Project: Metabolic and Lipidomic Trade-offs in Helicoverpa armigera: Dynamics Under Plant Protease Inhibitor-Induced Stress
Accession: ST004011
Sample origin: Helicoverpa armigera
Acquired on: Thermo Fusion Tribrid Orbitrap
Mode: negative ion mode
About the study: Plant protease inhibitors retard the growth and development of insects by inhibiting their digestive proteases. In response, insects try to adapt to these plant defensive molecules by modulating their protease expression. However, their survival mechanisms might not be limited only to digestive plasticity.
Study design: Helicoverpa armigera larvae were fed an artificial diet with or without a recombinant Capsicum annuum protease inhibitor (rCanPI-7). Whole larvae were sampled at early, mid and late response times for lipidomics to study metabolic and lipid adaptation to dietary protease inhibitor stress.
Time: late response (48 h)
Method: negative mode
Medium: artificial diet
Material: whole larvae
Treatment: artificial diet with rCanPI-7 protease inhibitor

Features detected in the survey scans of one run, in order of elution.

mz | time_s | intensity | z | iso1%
859.654 | 791 | 3.0e4 | 1 | 35
780.581 | 791 | 1.6e4 | - | -
699.589 | 791 | 1.3e4 | - | -
829.552 | 791 | 1.2e4 | - | -
701.605 | 793 | 1.6e4 | - | -
894.620 | 793 | 1.2e4 | - | -
1119.605 | 793 | 1.2e4 | - | -
826.633 | 795 | 3.9e4 | 1 | 59
768.673 | 795 | 2.9e4 | 1 | 46
914.609 | 795 | 2.7e4 | 1 | 53
909.741 | 795 | 1.4e4 | - | -
982.595 | 795 | 1.4e4 | - | -
935.756 | 797 | 6.7e4 | 1 | 58
698.632 | 797 | 2.6e4 | 1 | 46
886.634 | 797 | 2.4e4 | - | -
1021.607 | 797 | 1.4e4 | - | -
820.607 | 797 | 1.4e4 | - | -
765.625 | 797 | 1.0e4 | - | -
961.771 | 799 | 7.2e4 | 1 | 56
847.627 | 799 | 6.5e4 | 1 | 24
923.712 | 799 | 4.0e4 | 1 | 71
658.592 | 799 | 3.8e4 | 1 | 56
738.662 | 799 | 3.5e4 | 1 | 56
950.731 | 799 | 3.4e4 | 1 | 47
700.602 | 799 | 2.5e4 | - | -
953.619 | 799 | 2.1e4 | 1 | 51
907.725 | 799 | 1.6e4 | - | -
821.612 | 799 | 1.3e4 | - | -
933.740 | 801 | 8.5e4 | 1 | 58
897.632 | 801 | 6.7e4 | 1 | 56
712.647 | 801 | 3.8e4 | 1 | 56
949.727 | 801 | 3.2e4 | - | -
742.657 | 801 | 2.7e4 | 1 | 60
1033.605 | 801 | 1.9e4 | - | -
1101.593 | 801 | 1.2e4 | 1 | 55
980.769 | 801 | 1.2e4 | - | -
692.620 | 801 | 1.1e4 | - | -
897.696 | 801 | 9.5e3 | - | -
309.171 | 802 | 5.1e4 | - | -
680.620 | 802 | 5.0e4 | 1 | 44
341.109 | 802 | 4.0e4 | - | -
491.359 | 802 | 1.8e4 | - | -
988.772 | 802 | 1.3e4 | - | -
783.546 | 802 | 9.9e3 | - | -
659.539 | 804 | 2.8e4 | 1 | 32
669.568 | 804 | 2.3e4 | - | -
446.906 | 804 | 1.7e4 | - | -
739.589 | 804 | 1.1e4 | 1 | 68
1169.581 | 804 | 9.7e3 | - | -
242.943 | 804 | 9.5e3 | - | -
849.671 | 806 | 7.0e4 | 1 | 54
693.583 | 806 | 3.6e4 | 1 | 49
965.619 | 806 | 2.6e4 | 1 | 45
514.893 | 806 | 1.6e4 | - | -
978.602 | 806 | 1.1e4 | - | -
985.645 | 806 | 1.0e4 | - | -
456.105 | 806 | 9.6e3 | - | -
783.630 | 808 | 9.5e4 | 1 | 46
842.628 | 808 | 6.6e4 | 1 | 54
739.640 | 808 | 2.7e4 | - | -
782.688 | 808 | 2.6e4 | 1 | 48
378.918 | 808 | 2.1e4 | - | -
236.105 | 808 | 2.0e4 | - | -
917.658 | 808 | 1.9e4 | 1 | 49
851.618 | 808 | 1.5e4 | - | -
265.148 | 808 | 1.3e4 | - | -
294.179 | 810 | 9.9e4 | - | -
707.599 | 810 | 2.7e4 | 1 | 56
872.640 | 810 | 2.0e4 | 1 | 36
861.670 | 810 | 1.7e4 | 1 | 60
753.605 | 810 | 1.5e4 | 1 | 66
405.203 | 810 | 1.4e4 | - | -
819.660 | 811 | 6.2e4 | 1 | 49
589.901 | 811 | 3.8e4 | - | -
682.636 | 811 | 2.7e4 | 1 | 55
379.269 | 811 | 2.6e4 | - | -
604.872 | 811 | 2.5e4 | - | -
725.876 | 811 | 2.1e4 | 1 | 32
386.939 | 811 | 1.7e4 | - | -
388.118 | 811 | 1.6e4 | - | -
873.670 | 811 | 1.5e4 | 1 | 49
752.678 | 811 | 1.4e4 | 1 | 56
996.822 | 811 | 1.2e4 | - | -
925.728 | 811 | 1.1e4 | 1 | 67
702.618 | 811 | 1.1e4 | - | -
496.949 | 811 | 1.1e4 | - | -
792.860 | 813 | 7.1e4 | - | -
537.900 | 813 | 3.0e4 | - | -
468.897 | 813 | 2.9e4 | - | -
756.673 | 813 | 2.8e4 | 1 | 73
657.889 | 813 | 2.8e4 | 1 | 40
716.841 | 813 | 2.6e4 | - | -
724.646 | 813 | 2.4e4 | 1 | 55
910.616 | 813 | 1.9e4 | 1 | 49
774.799 | 813 | 1.9e4 | - | -
726.663 | 813 | 1.8e4 | 1 | 51
527.871 | 813 | 1.7e4 | - | -
672.859 | 813 | 1.6e4 | - | -
810.638 | 813 | 1.3e4 | - | -
828.649 | 813 | 1.2e4 | - | -
746.644 | 813 | 1.2e4 | - | -
767.641 | 813 | 1.0e4 | - | -
694.636 | 815 | 5.7e4 | 1 | 56
377.273 | 815 | 3.8e4 | - | -
523.089 | 815 | 2.3e4 | - | -
964.771 | 815 | 1.2e4 | - | -
628.796 | 815 | 1.0e4 | - | -
523.510 | 817 | 4.0e4 | 1 | 36
850.819 | 817 | 3.8e4 | 1 | 17
536.884 | 817 | 2.8e4 | - | -
785.646 | 817 | 2.6e4 | 1 | 71
605.888 | 817 | 2.3e4 | - | -
377.086 | 817 | 1.8e4 | - | -
990.789 | 817 | 1.4e4 | 1 | 71
673.876 | 817 | 1.4e4 | - | -
740.847 | 817 | 1.4e4 | - | -
560.808 | 817 | 1.3e4 | - | -
694.786 | 817 | 1.2e4 | - | -
684.608 | 817 | 1.1e4 | - | -
696.783 | 817 | 1.1e4 | - | -
714.844 | 819 | 9.9e4 | 1 | 12
782.831 | 819 | 6.3e4 | 1 | 13
568.840 | 819 | 5.7e4 | - | -
704.815 | 819 | 4.0e4 | - | -
434.862 | 819 | 3.9e4 | - | -
570.837 | 819 | 3.6e4 | - | -
469.913 | 819 | 3.6e4 | - | -
638.824 | 819 | 3.1e4 | - | -
706.812 | 819 | 2.3e4 | - | -
928.835 | 819 | 2.1e4 | - | -
918.806 | 819 | 2.1e4 | - | -
840.790 | 819 | 1.6e4 | - | -
908.777 | 819 | 1.5e4 | - | -
318.952 | 819 | 1.5e4 | - | -
626.799 | 819 | 1.4e4 | - | -
490.824 | 819 | 1.4e4 | - | -
986.794 | 819 | 1.3e4 | - | -
978.762 | 819 | 1.2e4 | - | -
662.830 | 819 | 1.2e4 | - | -
952.747 | 819 | 1.2e4 | - | -
793.864 | 819 | 1.1e4 | - | -
650.869 | 819 | 1.0e4 | - | -
730.818 | 819 | 9.8e3 | - | -
636.828 | 821 | 4.5e4 | - | -
860.847 | 821 | 4.4e4 | 1 | 21
361.163 | 821 | 4.2e4 | 1 | 26
818.628 | 821 | 2.8e4 | 1 | 39
772.803 | 821 | 2.7e4 | - | -
582.881 | 821 | 1.4e4 | - | -
391.897 | 821 | 1.4e4 | - | -
594.843 | 821 | 1.3e4 | - | -
595.859 | 821 | 1.2e4 | - | -
842.787 | 821 | 1.2e4 | - | -
235.926 | 821 | 9.5e3 | - | -
741.864 | 821 | 9.4e3 | - | -
899.647 | 822 | 5.3e4 | 1 | 49
455.102 | 822 | 4.8e4 | - | -
696.652 | 822 | 4.6e4 | 1 | 41
738.662 | 822 | 2.7e4 | 1 | 46
967.634 | 822 | 2.2e4 | 1 | 53
590.902 | 822 | 1.6e4 | - | -
766.693 | 822 | 1.6e4 | - | -
299.919 | 822 | 1.6e4 | - | -
770.688 | 822 | 1.4e4 | 1 | 55
1103.609 | 822 | 1.2e4 | - | -
310.931 | 822 | 1.1e4 | - | -
686.623 | 822 | 1.1e4 | - | -
928.626 | 824 | 5.7e4 | 1 | 50
341.146 | 824 | 1.6e4 | - | -
1132.588 | 824 | 1.1e4 | 1 | 70
740.678 | 826 | 2.1e4 | 1 | 48
1064.601 | 826 | 2.0e4 | 1 | 54
708.651 | 826 | 1.9e4 | 1 | 49
835.627 | 826 | 1.8e4 | 1 | 34
325.184 | 826 | 1.4e4 | - | -
1035.621 | 826 | 1.3e4 | 1 | 57
996.613 | 828 | 2.7e4 | 1 | 48
439.888 | 828 | 1.4e4 | - | -
339.200 | 829 | 1.6e4 | - | -
794.622 | 831 | 8.3e4 | 1 | 63
333.938 | 831 | 2.9e4 | - | -
755.677 | 831 | 1.5e4 | - | -
913.634 | 833 | 2.0e4 | - | -
752.677 | 833 | 1.1e4 | - | -
435.894 | 834 | 1.5e4 | - | -
1048.605 | 834 | 1.0e4 | 1 | 49
265.951 | 836 | 1.9e4 | - | -
526.855 | 836 | 1.5e4 | - | -
710.667 | 836 | 1.5e4 | 1 | 69
784.704 | 836 | 1.3e4 | 1 | 66
754.693 | 836 | 1.2e4 | - | -
497.138 | 836 | 9.4e3 | - | -
912.631 | 838 | 3.8e4 | - | -
722.667 | 838 | 2.1e4 | 1 | 67
980.618 | 838 | 1.6e4 | 1 | 56
458.868 | 838 | 1.4e4 | - | -
492.821 | 838 | 1.3e4 | - | -
833.676 | 840 | 4.5e4 | 1 | 58
367.906 | 840 | 2.2e4 | - | -
875.686 | 840 | 1.2e4 | 1 | 39
462.959 | 840 | 1.0e4 | - | -
954.641 | 841 | 3.0e4 | 1 | 48
1022.629 | 841 | 1.7e4 | 1 | 51
886.654 | 843 | 1.0e5 | 1 | 58
901.662 | 843 | 1.6e4 | 1 | 57
429.151 | 843 | 1.4e4 | - | -
268.983 | 843 | 1.2e4 | - | -
387.151 | 843 | 1.0e4 | - | -
288.858 | 843 | 1.0e4 | - | -
724.683 | 844 | 2.0e4 | - | -
269.139 | 844 | 9.6e3 | - | -
371.901 | 846 | 1.3e4 | - | -
409.311 | 847 | 1.8e4 | - | -
311.169 | 847 | 1.5e4 | - | -
768.709 | 847 | 1.4e4 | - | -
846.756 | 849 | 1.3e4 | 1 | 52
422.836 | 849 | 1.3e4 | - | -
766.693 | 849 | 1.0e4 | 1 | 50
736.683 | 849 | 9.5e3 | 1 | 71
238.932 | 850 | 1.0e5 | 1 | 5
500.853 | 850 | 6.3e4 | 1 | 9
296.890 | 850 | 4.5e4 | - | -
298.887 | 850 | 3.2e4 | - | -
783.708 | 850 | 2.3e4 | 1 | 52
1132.681 | 850 | 1.6e4 | 1 | 50
253.145 | 850 | 1.4e4 | - | -
591.077 | 850 | 1.2e4 | - | -
286.861 | 850 | 1.1e4 | - | -
230.900 | 850 | 1.1e4 | - | -
432.865 | 852 | 6.5e4 | - | -
401.925 | 852 | 3.6e4 | - | -
459.884 | 852 | 2.1e4 | - | -
558.811 | 852 | 1.6e4 | - | -
507.876 | 852 | 1.2e4 | - | -
310.174 | 852 | 9.7e3 | - | -
530.946 | 852 | 9.6e3 | - | -
364.878 | 853 | 4.9e4 | - | -
366.875 | 853 | 2.9e4 | - | -
255.160 | 853 | 1.1e4 | - | -
424.833 | 853 | 1.0e4 | - | -
400.909 | 855 | 1.9e4 | - | -
228.903 | 855 | 1.7e4 | - | -
323.909 | 855 | 1.5e4 | - | -
332.922 | 855 | 1.2e4 | - | -
360.974 | 855 | 1.0e4 | - | -
738.698 | 856 | 1.1e4 | 1 | 54
394.971 | 856 | 1.1e4 | - | -
312.973 | 856 | 1.0e4 | - | -
750.698 | 858 | 9.4e3 | 1 | 77
202.079 | 861 | 1.2e4 | - | -
874.788 | 867 | 9.3e3 | 1 | 51
367.052 | 867 | 9.7e3 | - | -
257.052 | 868 | 2.9e4 | - | -
811.740 | 868 | 1.1e4 | 1 | 68
376.904 | 869 | 1.2e4 | - | -
238.932 | 871 | 3.8e4 | - | -
374.907 | 871 | 3.5e4 | - | -
442.894 | 871 | 2.8e4 | - | -
308.916 | 871 | 2.2e4 | - | -
588.898 | 871 | 1.7e4 | - | -
303.057 | 871 | 1.7e4 | - | -
510.882 | 871 | 1.2e4 | - | -
444.891 | 871 | 9.6e3 | - | -
920.746 | 877 | 9.8e3 | - | -
919.743 | 879 | 1.6e4 | - | -
925.750 | 880 | 1.0e4 | - | -
947.775 | 892 | 3.6e4 | 1 | 68
949.781 | 896 | 1.0e4 | - | -
931.780 | 898 | 1.4e4 | - | -
961.790 | 900 | 1.2e4 | - | -
975.806 | 904 | 5.0e4 | 1 | 66
990.825 | 909 | 1.1e4 | - | -
989.822 | 912 | 1.4e4 | - | -
959.811 | 915 | 1.6e4 | - | -
960.814 | 917 | 1.3e4 | - | -
888.671 | 917 | 1.1e4 | 1 | 57
1003.837 | 917 | 2.2e4 | - | -
1004.841 | 921 | 1.4e4 | - | -
915.690 | 931 | 1.8e4 | - | -
299.099 | 933 | 5.1e4 | 1 | 11
345.104 | 935 | 3.4e4 | - | -
367.052 | 935 | 1.3e4 | - | -
914.686 | 936 | 2.9e4 | - | -
268.983 | 936 | 1.0e4 | - | -
312.973 | 938 | 1.0e4 | - | -
236.106 | 939 | 1.7e4 | - | -
326.984 | 939 | 1.3e4 | - | -
341.234 | 941 | 9.5e3 | - | -
338.198 | 943 | 5.5e4 | - | -
253.145 | 943 | 1.3e4 | - | -
329.234 | 943 | 9.5e3 | - | -
341.146 | 945 | 1.5e4 | - | -
982.674 | 947 | 1.0e4 | - | -
255.922 | 949 | 9.4e3 | - | -
366.875 | 950 | 5.4e4 | - | -
361.164 | 950 | 4.7e4 | 1 | 21
286.862 | 950 | 1.8e4 | - | -
354.850 | 950 | 1.7e4 | - | -
473.284 | 952 | 1.0e4 | - | -
434.863 | 954 | 8.2e4 | - | -
228.903 | 956 | 2.8e4 | - | -
230.900 | 956 | 1.8e4 | - | -
480.796 | 956 | 1.0e4 | - | -
426.831 | 956 | 9.9e3 | - | -
364.878 | 958 | 8.8e4 | - | -
356.847 | 959 | 1.7e4 | - | -
501.857 | 961 | 1.4e4 | - | -
491.360 | 963 | 2.2e4 | 1 | 32
339.201 | 963 | 1.7e4 | - | -
517.844 | 963 | 1.7e4 | - | -
288.859 | 963 | 1.6e4 | - | -
449.856 | 963 | 1.3e4 | - | -
548.784 | 963 | 1.3e4 | - | -
424.834 | 965 | 2.7e4 | - | -
422.837 | 965 | 2.5e4 | - | -
752.747 | 965 | 1.4e4 | - | -
377.086 | 966 | 2.1e4 | - | -
562.806 | 966 | 1.6e4 | - | -
890.719 | 966 | 1.3e4 | - | -
328.169 | 966 | 1.2e4 | - | -
376.911 | 966 | 1.0e4 | - | -
558.813 | 968 | 4.8e4 | - | -
315.254 | 968 | 1.5e4 | - | -
652.803 | 968 | 1.2e4 | - | -
490.825 | 970 | 4.1e4 | - | -
637.831 | 970 | 2.3e4 | - | -
429.151 | 970 | 2.0e4 | - | -
686.756 | 970 | 2.0e4 | - | -
433.869 | 970 | 1.0e4 | - | -
898.751 | 972 | 2.5e4 | - | -
637.591 | 972 | 1.9e4 | - | -
478.946 | 972 | 1.7e4 | - | -
311.202 | 972 | 1.4e4 | - | -
445.895 | 972 | 1.3e4 | - | -
565.127 | 972 | 1.2e4 | - | -
1034.726 | 972 | 1.2e4 | - | -
688.753 | 972 | 9.5e3 | - | -
377.274 | 974 | 5.3e4 | - | -
459.885 | 974 | 3.8e4 | - | -
832.760 | 974 | 3.6e4 | - | -
325.185 | 974 | 2.2e4 | - | -
265.148 | 974 | 1.9e4 | - | -
630.794 | 974 | 1.8e4 | - | -
582.531 | 974 | 1.7e4 | - | -
462.960 | 974 | 1.6e4 | - | -
494.819 | 974 | 1.5e4 | - | -
1102.713 | 974 | 1.1e4 | - | -
843.792 | 974 | 1.0e4 | - | -
609.559 | 975 | 5.3e4 | 1 | 41
560.810 | 975 | 4.5e4 | - | -
968.736 | 975 | 2.0e4 | - | -
766.770 | 975 | 1.5e4 | - | -
820.735 | 975 | 1.4e4 | - | -
436.860 | 975 | 1.4e4 | - | -
482.793 | 975 | 1.3e4 | - | -
393.894 | 975 | 9.8e3 | - | -
503.854 | 975 | 9.5e3 | - | -
296.891 | 977 | 7.7e4 | - | -
511.886 | 977 | 4.4e4 | - | -
764.773 | 977 | 4.3e4 | - | -
311.169 | 977 | 2.0e4 | - | -
357.094 | 977 | 9.4e3 | - | -
628.797 | 979 | 5.3e4 | - | -
379.269 | 979 | 3.6e4 | - | -
409.312 | 979 | 2.3e4 | - | -
618.768 | 979 | 1.9e4 | - | -
550.781 | 979 | 1.5e4 | - | -
598.935 | 979 | 1.5e4 | - | -
529.870 | 979 | 1.5e4 | - | -
342.970 | 979 | 1.3e4 | - | -
587.828 | 979 | 1.1e4 | - | -
620.765 | 979 | 1.1e4 | - | -
300.885 | 979 | 9.7e3 | - | -
888.722 | 979 | 9.7e3 | - | -
492.822 | 981 | 3.8e4 | - | -
572.835 | 981 | 1.9e4 | - | -
684.759 | 981 | 1.5e4 | - | -
575.865 | 981 | 1.1e4 | - | -
694.788 | 983 | 5.1e4 | - | -
292.987 | 983 | 1.1e4 | - | -
626.800 | 984 | 5.3e4 | - | -
958.706 | 984 | 9.6e3 | - | -
298.888 | 986 | 4.7e4 | - | -
513.883 | 986 | 1.7e4 | - | -
754.744 | 986 | 1.6e4 | - | -
362.938 | 986 | 1.1e4 | - | -
1108.727 | 986 | 1.0e4 | - | -
497.139 | 988 | 1.6e4 | - | -
639.829 | 988 | 1.2e4 | - | -
602.835 | 988 | 1.1e4 | - | -
857.783 | 988 | 1.0e4 | - | -
1006.745 | 988 | 9.6e3 | - | -
696.785 | 990 | 5.2e4 | - | -
966.738 | 990 | 1.7e4 | - | -
616.771 | 990 | 1.7e4 | - | -
789.795 | 990 | 1.3e4 | - | -
581.528 | 991 | 3.9e4 | - | -
504.848 | 991 | 2.0e4 | - | -
822.732 | 991 | 1.4e4 | - | -
721.807 | 991 | 1.3e4 | - | -
